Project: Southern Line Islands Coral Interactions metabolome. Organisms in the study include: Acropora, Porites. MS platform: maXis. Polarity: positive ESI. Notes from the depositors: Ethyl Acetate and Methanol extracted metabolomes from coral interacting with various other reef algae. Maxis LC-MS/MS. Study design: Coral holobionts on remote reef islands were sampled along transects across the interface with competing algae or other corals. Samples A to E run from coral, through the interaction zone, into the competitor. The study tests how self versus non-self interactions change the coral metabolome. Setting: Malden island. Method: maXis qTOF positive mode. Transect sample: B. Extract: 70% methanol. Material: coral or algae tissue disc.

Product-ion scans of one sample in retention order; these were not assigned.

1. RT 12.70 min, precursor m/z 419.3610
BIG PEAKS [above 25% of base peak]: 417.3687 417.4542 417.3308 251.1697 226.9957 319.2381 361.2646 363.2687 402.3777 273.1705 171.0985 359.3303 371.3136 216.9622 361.2986 231.1595 233.1612 291.2708 308.2038 351.2974 404.2825 127.0607 158.9919 363.3218 205.1615 285.0849 292.1828 305.1885 349.2448 360.3005 169.0548 216.8119 218.1651 265.1968 291.2003 306.9017

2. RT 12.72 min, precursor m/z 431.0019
BIG PEAKS [above 25% of base peak]: 158.9898 226.9886 | MID-SIZE PEAKS [5-25%]: 429.3492 373.2960 415.3522 419.6935 273.2005 375.2932 233.1772 373.3577 221.1553 379.4497 90.9912 111.0962 295.1573 343.3034 335.2416 375.3721 287.2435 144.1024 153.1155 219.2110 429.2495 429.4129 263.1228 332.2816 373.2485 247.1645 345.3291 428.3893 277.1868 364.3500 371.3129 371.3628 374.2066 201.1173

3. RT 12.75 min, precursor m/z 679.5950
BIG PEAKS [above 25% of base peak]: 663.5524 226.9862 551.4054 677.5399 216.9539 271.0195 607.4841 435.3115 552.4150 158.9822 242.9637 661.2327 608.4905 664.5719 380.3196 545.5311 391.3564 515.3204 147.1276 477.4472 608.1807 616.6083 121.1174 273.1753 259.1357 379.3421 551.5026 153.0109 229.1776 249.1127 302.2378 535.3975 363.2234 393.2843 227.9829 431.2967

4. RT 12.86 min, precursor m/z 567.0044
BIG PEAKS [above 25% of base peak]: 226.9903 158.9899 | MID-SIZE PEAKS [5-25%]: 564.4777 227.9947 564.7007 284.3452 563.4832 492.4101 565.4323 520.6696 564.5327 499.3689 294.9883 434.4596 108.0697 311.2365 285.3389 228.9933 365.2809 363.2402 458.3825 563.5657 211.1258 361.2861 394.3020 406.3643 224.8420 254.2291 345.2935 367.2095 123.1387 221.1504 245.1961 265.1469 279.2135 500.4548

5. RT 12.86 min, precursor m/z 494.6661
BIG PEAKS [above 25% of base peak]: 158.9886 226.9901 251.1728 479.1878 361.3239 465.4409 315.2949 137.0830 359.2384 425.3559 270.3220 435.3894 471.8223 258.3209 | MID-SIZE PEAKS [5-25%]: 385.2170 447.3697 171.0928 244.3055 358.2432 492.4833 197.1111 317.1744 359.1969 405.3502 122.0522 227.1760 275.2828 190.1539 289.9613

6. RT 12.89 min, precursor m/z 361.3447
BIG PEAKS [above 25% of base peak]: 158.9912 223.1317 359.3172 98.9766 139.1341 207.0958 134.0768 305.2185 195.0983 265.1497 107.1013 189.0068 114.1109 136.1103 289.2629 97.0808 109.1170 165.1926 212.9397 166.1148 301.1843 | MID-SIZE PEAKS [5-25%]: 176.0485 235.1250 226.9864 305.2498 219.1698 295.2243 147.1346 275.2063 313.2477 181.0178 155.1305 204.1333 224.0722 229.8927 291.1244

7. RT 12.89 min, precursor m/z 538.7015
BIG PEAKS [above 25% of base peak]: 536.7026 256.3033 133.0072 495.3517 | MID-SIZE PEAKS [5-25%]: 158.9914 177.1223 401.3160 165.0800 520.6390 536.4501 352.8829 323.2537 123.1075 123.1340 257.3093 285.3508 410.2773 223.1287 389.4312 298.3653 363.8702 353.2457 375.2765 407.3315 296.1587 321.3419 337.2111 293.1691 309.1886

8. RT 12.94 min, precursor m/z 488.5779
BIG PEAKS [above 25% of base peak]: 488.5733 216.9639 471.4395 277.2331 427.3979 319.2422 158.9946 233.1571 123.0686 236.1696 429.2806 485.4113 277.1888 332.2448 137.0791 275.1768 239.1307 403.3860 305.2263 351.3900 429.3677 319.2125 159.9937 263.1693 278.9637 335.2501 361.2948 447.2787 205.1548 231.1441 261.1991 292.8560 377.2973 486.4901 167.1080 305.1877

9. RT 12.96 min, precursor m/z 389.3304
BIG PEAKS [above 25% of base peak]: 331.2710 249.1640 387.2831 206.7814 295.2592 251.1902 125.1389 291.1827 387.3204 121.9948 131.9926 303.1783 308.9904 149.0564 285.0942 289.2770 331.2274 375.2225 121.0928 193.0963 197.1616 277.1713 321.2509 376.4149 387.3734 277.2508 345.2881 189.0298 221.9066 333.2192 343.4080 123.1075 139.1418 243.2286 261.2083 304.3092

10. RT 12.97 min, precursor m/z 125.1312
BIG PEAKS [above 25% of base peak]: 123.1208 122.1114 107.0946 108.0939 104.0737

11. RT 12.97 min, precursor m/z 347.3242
BIG PEAKS [above 25% of base peak]: 304.2224 331.2600 249.1658 107.1090 165.0919 179.1888 239.2806 261.2194 133.1178 197.1194 247.1527 136.1155 345.2550 289.2804 294.2033 288.2825 301.2371 113.0838 285.1917 167.1108 315.1579 177.1271 201.1698 273.2371 252.2449 275.2295 295.8581 216.1827 259.1966 172.1577 | MID-SIZE PEAKS [5-25%]: 251.1365

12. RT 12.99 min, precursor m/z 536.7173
BIG PEAKS [above 25% of base peak]: 284.3556 534.4536 534.5622 496.3800 451.3605 256.3152 335.2581 253.1610 369.2630 313.2538 251.1476 462.4336 191.1091 437.4160 413.4258 517.4904 158.9922 181.1411 191.1393 479.3257 334.1583 493.4429 102.0873 180.0925 230.9745 245.0902 381.8843 533.6989 109.1270 275.1714 318.8625 341.3243 345.2927 379.8992 384.2490 417.4585
